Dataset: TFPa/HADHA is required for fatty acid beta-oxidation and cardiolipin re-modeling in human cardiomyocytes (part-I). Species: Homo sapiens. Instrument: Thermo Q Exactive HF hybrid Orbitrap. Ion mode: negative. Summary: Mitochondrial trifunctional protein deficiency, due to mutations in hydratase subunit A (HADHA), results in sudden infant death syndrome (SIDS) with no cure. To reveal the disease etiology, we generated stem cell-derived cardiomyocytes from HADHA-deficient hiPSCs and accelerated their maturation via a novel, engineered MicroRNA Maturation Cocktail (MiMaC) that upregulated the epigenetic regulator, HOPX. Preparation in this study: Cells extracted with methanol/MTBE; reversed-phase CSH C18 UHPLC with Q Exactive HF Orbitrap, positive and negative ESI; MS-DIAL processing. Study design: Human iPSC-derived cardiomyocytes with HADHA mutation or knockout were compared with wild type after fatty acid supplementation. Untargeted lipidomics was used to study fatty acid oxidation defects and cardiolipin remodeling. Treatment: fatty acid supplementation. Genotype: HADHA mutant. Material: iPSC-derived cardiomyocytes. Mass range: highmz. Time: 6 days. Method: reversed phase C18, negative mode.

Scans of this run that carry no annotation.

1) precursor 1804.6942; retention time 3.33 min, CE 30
    Peak m/z            I
     81.2180          181
    106.3928          169
    304.2339         1000
    311.2038          175
    414.5358          183
    593.6532          176
    714.0916          312
    920.3426          264
    930.9374          193
   1331.6958          225

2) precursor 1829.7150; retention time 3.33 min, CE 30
    Peak m/z            I
     82.0835          140
     94.7089          138
    124.2434          135
    167.2341          144
    178.1414          146
    196.0706          157
    271.4572          154
    304.2484         1000
    714.0632          493
   1001.9155          163
   1092.7944          157
   1147.8237          170
   1291.0227          192

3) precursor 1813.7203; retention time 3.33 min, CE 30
    Peak m/z            I
    112.5911          237
    237.0520          263
    304.2288          651
    601.6818          276
    622.0414          309
    929.3643          477
    930.3679         1000
    965.0685          278
   1066.9952          300

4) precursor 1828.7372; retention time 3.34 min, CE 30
    Peak m/z            I
     72.9720          236
     77.6599          290
     94.7333          269
    172.1183          241
    219.7162          278
    242.2939          261
    304.2252          956
    304.2688          904
    714.0396          387
    943.3728          580
    944.3712         1000
   1095.7927          292
   1185.4155          252
   1767.6782          272

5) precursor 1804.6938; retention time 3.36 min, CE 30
    Peak m/z            I
     75.7288          178
     82.3481          170
    136.5974          181
    193.3127          153
    236.7346          171
    249.0845          175
    300.1375          193
    304.2551         1000
    329.8417          190
    452.6992          175
    660.2282          177

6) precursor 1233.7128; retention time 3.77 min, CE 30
    Peak m/z            I
     87.0073          883
    115.0023          162
    210.0382          275
    236.0858          213
    290.0890          798
    304.2239          322
    304.2637          608
    312.0699         1000
    632.5720          191
    710.6800          236
   1093.9280          222
   1151.7145          356
   1173.6794          784

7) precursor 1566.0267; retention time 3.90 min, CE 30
    Peak m/z            I
    207.4037           66
    276.9495           56
    279.2328         1000
    281.2484          943
    291.2375           61
    304.2275          130
    304.2641          203
    710.9992           86
    741.8251           70
    751.5773           63
    771.5161          434
   1281.4652           67

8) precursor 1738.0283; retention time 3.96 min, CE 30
    Peak m/z            I
     84.4673          159
     90.3350          167
     96.7574          156
    102.5717          157
    114.2350          149
    128.6990          159
    130.7961          145
    151.2383          160
    152.9954          228
    241.0126          333
    255.2341          700
    278.3269          150
    303.2341          191
    304.2315          639
    652.4883          184
    710.9042          240
    857.5228          642
    858.5181         1000

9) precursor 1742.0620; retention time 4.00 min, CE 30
    Peak m/z            I
     78.9577          244
     88.9558          136
     91.1130          142
    149.1426          163
    195.4366          137
    241.0116          274
    242.0147          179
    281.2504          170
    304.2489         1000
    451.3047          169
    574.1995          161
    608.5217          161
    714.0339          319
    857.5136          164
    884.5216          244

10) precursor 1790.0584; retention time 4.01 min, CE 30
    Peak m/z            I
     78.2617          137
     78.9579          644
     82.0469          134
     96.9687          179
    152.9944          280
    241.0123          918
    281.2491         1000
    282.2526          184
    303.2357          575
    304.2621          716
    324.1032          155
    342.5119          169
    648.4025          165
    883.5352          788
    884.5339          951
   1192.1831          206
   1365.9006          178

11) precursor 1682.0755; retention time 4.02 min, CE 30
    Peak m/z            I
     71.2378           59
     72.3208           74
     78.9581           88
    115.1736           69
    129.8077           66
    152.9953           91
    167.1718           75
    188.7656           71
    241.0125          426
    281.2491          494
    303.2332          153
    304.2430          448
    368.0794           66
    417.2458           97
    454.9890           90
    464.4774           67
    571.2559           82
    592.7795           71
    713.9031          155
    725.8890           74
    883.5325         1000

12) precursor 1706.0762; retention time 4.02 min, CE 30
    Peak m/z            I
    160.3746          230
    219.7408          244
    241.0126          489
    281.2499          835
    303.2336          480
    304.2278          508
    304.2649          459
    330.3052          312
    454.2135          248
    622.7405          263
    883.5291          392
    884.5378         1000
   1058.6844          310

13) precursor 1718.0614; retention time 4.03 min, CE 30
    Peak m/z            I
     78.9578          240
     81.0483          215
     91.0804          197
    111.6482          227
    116.0741          214
    241.0116          757
    246.1761          242
    253.2171          227
    279.2324          402
    281.2486          800
    303.2338          339
    304.2480         1000
    500.6153          219
    710.8964          296
    822.7430          237
    833.5176          336
    834.5245          420
    883.5347          404
    884.5394          449

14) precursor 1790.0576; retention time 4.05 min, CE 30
    Peak m/z            I
     71.6782          135
     78.9578          207
    124.8986          154
    155.9367          152
    185.7552          166
    199.3221          144
    241.0113          901
    281.2488          943
    303.2330          318
    304.2376          942
    399.6623          158
    649.6444          176
    714.0906          325
    883.5312          947
    884.5363         1000
   1309.2593          174

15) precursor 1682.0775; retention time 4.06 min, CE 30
    Peak m/z            I
     73.4792          183
     82.8545          225
     94.5713          174
    122.1277          198
    211.5016          222
    219.9315          243
    241.0108          251
    281.2500          678
    303.2351          283
    304.2352         1000
    339.7946          227
    345.1163          215
    384.6743          250
    399.0441          195
    446.4287          204
    561.1621          204
    883.5325          823
    884.5389          697

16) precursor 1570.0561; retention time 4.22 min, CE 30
    Peak m/z            I
    281.2484         1000
    304.2366          174
    773.5374          220

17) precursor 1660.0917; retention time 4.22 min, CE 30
    Peak m/z            I
    126.9506          136
    146.8099          107
    217.5024          120
    281.2482          213
    304.2540          517
    305.2481          146
    327.8126          109
    520.8419          124
    596.0341          125
    710.9296          137
    840.5201          123
    885.5474         1000
    937.7595          118

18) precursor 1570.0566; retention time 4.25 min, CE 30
    Peak m/z            I
     82.5813           43
    117.6051           43
    119.2714           45
    158.6831           41
    165.4264           42
    281.2482         1000
    304.2542          209
    391.0757           43
    394.5860           55
    473.5544           46
    566.1053           47
    773.5336          234

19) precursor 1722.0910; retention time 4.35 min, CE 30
    Peak m/z            I
     78.9575          242
    101.8875          138
    111.6026          150
    119.7138          131
    152.9953          233
    241.0113          612
    255.2324          271
    281.2475         1000
    304.2357          500
    304.2692          142
    305.2502          540
    417.2428          192
    438.0982          130
    475.9030          127
    482.4825          130
    835.5340          651
    885.5519          903

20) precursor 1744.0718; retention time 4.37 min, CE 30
    Peak m/z            I
     71.4974          164
     94.6909          157
     96.1420          185
    111.0256          192
    183.7464          168
    241.0119          204
    281.2483          331
    304.2492         1000
    305.2462          262
    461.8444          185
    726.0472          200
    726.4225          208
    835.5256          278
    885.5394          338
   1122.6052          196
   1285.9583          236

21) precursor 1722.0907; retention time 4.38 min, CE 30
    Peak m/z            I
     78.9579          159
     94.5467          117
    104.1385          123
    128.6529          142
    132.0142          128
    152.9950          218
    190.3006          147
    224.5607          130
    237.1978          159
    241.0115          643
    255.2323          182
    281.2497          910
    304.2440         1000
    305.2491          281
    331.6892          149
    417.2438          165
    430.9306          137
    713.9030          292
    721.7598          170
    835.5391          700
    885.5477          891

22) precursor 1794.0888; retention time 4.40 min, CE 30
    Peak m/z            I
     73.5266          134
     78.9578          293
     89.1118          146
    115.8548          152
    142.2219          154
    152.0950          155
    241.0127          362
    283.2643          923
    303.2335          319
    304.2445          899
    467.9949          172
    676.6681          176
    710.7977          209
    750.8056          151
    885.5484         1000
    886.5501          756

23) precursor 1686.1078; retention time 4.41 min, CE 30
    Peak m/z            I
     78.9576          209
     86.3995          120
    106.9199          102
    130.9407           94
    152.9950          201
    241.0116          631
    262.6752           95
    283.2660          812
    284.2682          124
    303.2334          495
    304.2523          413
    710.9221          126
    719.9345          111
    885.5406         1000
    886.5507          967
   1212.8301          127
   1258.2756          134

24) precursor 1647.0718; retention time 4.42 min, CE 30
    Peak m/z            I
     74.6302          275
     85.6889          321
     97.6763          302
    102.8557          289
    107.7488          259
    114.8632          282
    138.0052          268
    156.9244          295
    304.2260          623
    324.6230          329
    491.5052          290
    710.8646          462
    792.8014          341
    885.5480         1000
   1071.6487          364

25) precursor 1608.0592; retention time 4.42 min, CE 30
    Peak m/z            I
     72.4614          189
    136.8307          174
    241.0120          215
    283.2639          364
    304.2511         1000
    428.8153          180
    637.4061          220
    710.8002          353
    857.5917          196
    885.5521          301
    886.5484          324
   1231.5444          209
   1333.4434          202

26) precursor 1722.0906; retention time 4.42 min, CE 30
    Peak m/z            I
     78.9578          477
     96.6072          117
     98.5278           94
     98.8448           98
    152.9953          206
    197.8956          124
    241.0118          831
    253.2173          128
    255.2323          208
    283.2642          701
    303.2318          468
    304.2385          580
    391.7960          111
    791.6365          114
    835.5331          940
    885.5543         1000
    886.5468          164
   1681.4977          114

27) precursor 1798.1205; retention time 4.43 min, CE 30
    Peak m/z            I
     78.9577          368
     91.1545          283
    100.9426          243
    101.7841          282
    103.9902          285
    110.5340          281
    114.4589          260
    152.9946          279
    241.0115          429
    283.2639         1000
    303.2351          292
    304.2274          609
    304.2639          557
    710.7880          571
    710.9136          473
    885.5565          578
    911.5602          394
    912.5710          421

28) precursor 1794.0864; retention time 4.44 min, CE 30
    Peak m/z            I
     75.2985           71
     78.9576          158
    152.9947          178
    241.0110          357
    283.2644          621
    303.2327          333
    304.2297          268
    304.2669          165
    330.2015           97
    707.1253           89
    710.8705          112
    752.0945          114
    885.5497         1000

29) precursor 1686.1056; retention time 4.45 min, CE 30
    Peak m/z            I
     84.1923          104
    103.8915          110
    111.7889          122
    128.5110          122
    136.2691          115
    172.6154          110
    173.7370          120
    283.2652          275
    283.9291          136
    304.2599          345
    710.9171          127
    713.8660          161
    885.5560         1000

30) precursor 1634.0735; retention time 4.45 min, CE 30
    Peak m/z            I
     78.9575          198
     86.9708          156
    127.2897          139
    133.8281          160
    241.0102          301
    283.2625          270
    303.2351          256
    304.2354          700
    632.6871          159
    672.1757          164
    773.9163          178
    874.6144          151
    885.5449         1000
   1334.0741          178

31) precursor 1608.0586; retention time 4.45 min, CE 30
    Peak m/z            I
     78.9578           67
    152.9951           65
    241.0119          192
    283.2635          282
    303.2333          168
    304.2309          129
    419.2581           52
    581.3080          127
    885.5520         1000
   1317.5355           42

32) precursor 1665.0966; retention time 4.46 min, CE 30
    Peak m/z            I
     77.4935          150
     78.9576          167
    145.5345          158
    153.2081          162
    158.3121          158
    167.9826          188
    200.6672          158
    241.0107          323
    245.4729          171
    283.2646          311
    303.2343          309
    304.2570          802
    363.3839          162
    508.6992          174
    713.8346          294
    885.5454         1000
   1185.4707          235

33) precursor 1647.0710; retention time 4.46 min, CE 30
    Peak m/z            I
     75.8622          230
     78.0838          213
     80.8347          231
     90.3794          220
    117.8712          269
    198.8689          245
    213.1872          331
    304.2211          312
    304.2581         1000
    477.0761          264
    477.7815          276
    718.7111          249
    886.5588          306

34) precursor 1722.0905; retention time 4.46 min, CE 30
    Peak m/z            I
     93.6537          165
    110.4819          193
    135.3648          144
    241.0126          625
    283.2643          627
    304.2467         1000
    467.1079          172
    483.8510          172
    512.3250          160
    522.2189          184
    538.5771          177
    851.2429          187
    885.5480          722
    958.4632          162

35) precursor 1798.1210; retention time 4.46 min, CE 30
    Peak m/z            I
     70.9995          151
     78.9578          328
     84.0491          135
     97.7134          168
    152.9952          199
    241.0115          995
    246.8860          171
    283.2632         1000
    303.2318          355
    304.2292          763
    414.6838          174
    418.2034          164
    885.5469          932
    886.5501          846
    911.5573          645
    912.5693          770
   1307.1127          169

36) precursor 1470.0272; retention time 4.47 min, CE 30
    Peak m/z            I
    133.0357          120
    152.9943          237
    255.2321          936
    281.2486         1000
    304.2462          731
    383.1826          126
    404.4055          118
    713.8040          245
    713.9373          127
    721.5018          251
    747.5223          423
   1306.9478          146
   1343.8372          133

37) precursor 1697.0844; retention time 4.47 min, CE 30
    Peak m/z            I
     78.9576          191
     91.0965           91
     95.2537           93
    152.9937          128
    205.5025          107
    211.2469          104
    241.0105          181
    279.4664           99
    283.2639          461
    303.2338          221
    304.2381          495
    312.5909          104
    442.3219          101
    569.3422          110
    710.8115          182
    885.5465         1000

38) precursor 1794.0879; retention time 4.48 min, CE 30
    Peak m/z            I
     81.5989          596
     97.5105          602
    100.6611          506
    144.8721          656
    168.9241          563
    228.0969          578
    304.2314          845
    304.2623         1000
   1670.1323          825

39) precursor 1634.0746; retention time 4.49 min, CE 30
    Peak m/z            I
     74.6377           93
     78.9579          140
    152.9947          181
    171.2211          114
    188.5843          109
    220.8774          110
    241.0124          209
    283.2655          571
    303.2332          244
    304.2540          685
    631.0286          125
    693.8729          125
    713.6458          179
    730.7324          133
    789.3840          110
    885.5519         1000
   1102.1940          116

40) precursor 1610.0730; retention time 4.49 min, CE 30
    Peak m/z            I
     72.7156          185
     75.6547          191
     78.9576          201
    125.1385          188
    266.8557          200
    283.2636          319
    304.2430         1000
    861.5406          913
   1121.4404          227

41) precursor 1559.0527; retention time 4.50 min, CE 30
    Peak m/z            I
     78.9576          193
     80.6535          160
     93.8040          149
    121.3227          161
    130.4196          187
    152.9944          226
    206.6899          193
    274.9474          166
    281.2478          195
    283.2638          785
    303.2345          152
    304.2443         1000
    529.5209          151
    634.7780          155
    650.8458          172
    712.8935          187
    713.0049          243
    723.4953          510
    810.5220          181

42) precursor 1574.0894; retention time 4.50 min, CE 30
    Peak m/z            I
     81.7897          176
     82.6430          181
    189.0528          177
    281.2498          943
    304.2314         1000
    304.2738          336
    333.2800          368
    334.9064          235
    357.2838          188
    375.2865          203
    639.3079          235
    713.0553          372
    825.5687          371
   1097.0398          222

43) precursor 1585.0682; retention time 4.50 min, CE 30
    Peak m/z            I
     71.8598          160
     78.9581          165
     97.2806          149
    102.0156          153
    103.9548          160
    109.2157          134
    152.9949          214
    166.4264          172
    187.2595          155
    228.5630          154
    279.3198          165
    283.2640         1000
    295.3947          171
    304.2522          711
    390.4724          152
    419.2558          186
    419.5040          163
    464.0923          181
    749.5155          633
    836.5231          224
   1052.5061          178

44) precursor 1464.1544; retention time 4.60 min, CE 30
    Peak m/z            I
     78.9577          289
    168.0422          277
    304.2649           41
    687.5448         1000

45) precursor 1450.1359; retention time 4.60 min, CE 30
    Peak m/z            I
     78.9579          246
    168.0422          289
    304.2404          151
    687.5446         1000

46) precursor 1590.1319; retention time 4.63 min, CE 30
    Peak m/z            I
     76.3664          119
     84.2188          164
    241.0128          131
    283.2666          480
    290.2344          127
    304.2246          118
    304.2581          423
    305.2485          133
    712.3627          186
    712.4874          148
    887.5659         1000

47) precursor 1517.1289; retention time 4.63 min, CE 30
    Peak m/z            I
     78.9578          178
    110.6025          110
    110.9501          130
    112.9842          120
    117.6790          140
    124.3695          120
    138.7888          125
    168.0428          172
    304.2322          283
    304.2669          250
    541.7394          129
    687.5491         1000
    688.5453          625
    710.7924          174

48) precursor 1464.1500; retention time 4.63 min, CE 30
    Peak m/z            I
     78.9577          204
    168.0424          221
    687.5454         1000

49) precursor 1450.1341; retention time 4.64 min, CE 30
    Peak m/z            I
     78.9578          268
    168.0423          279
    304.2487           90
    687.5458         1000

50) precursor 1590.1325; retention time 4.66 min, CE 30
    Peak m/z            I
     70.4884           83
     78.9581          112
    241.0111          323
    283.2652          366
    304.2325          359
    304.2722          148
    305.2478          336
    419.2635           92
    519.2705           74
    782.0824           81
    887.5690         1000

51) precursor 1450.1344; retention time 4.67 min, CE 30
    Peak m/z            I
     78.9580          198
    134.1624          110
    168.0420          161
    233.2792          116
    304.2569          441
    342.8437          102
    459.2433          100
    687.5480         1000
    711.8049          126
   1040.0273          136
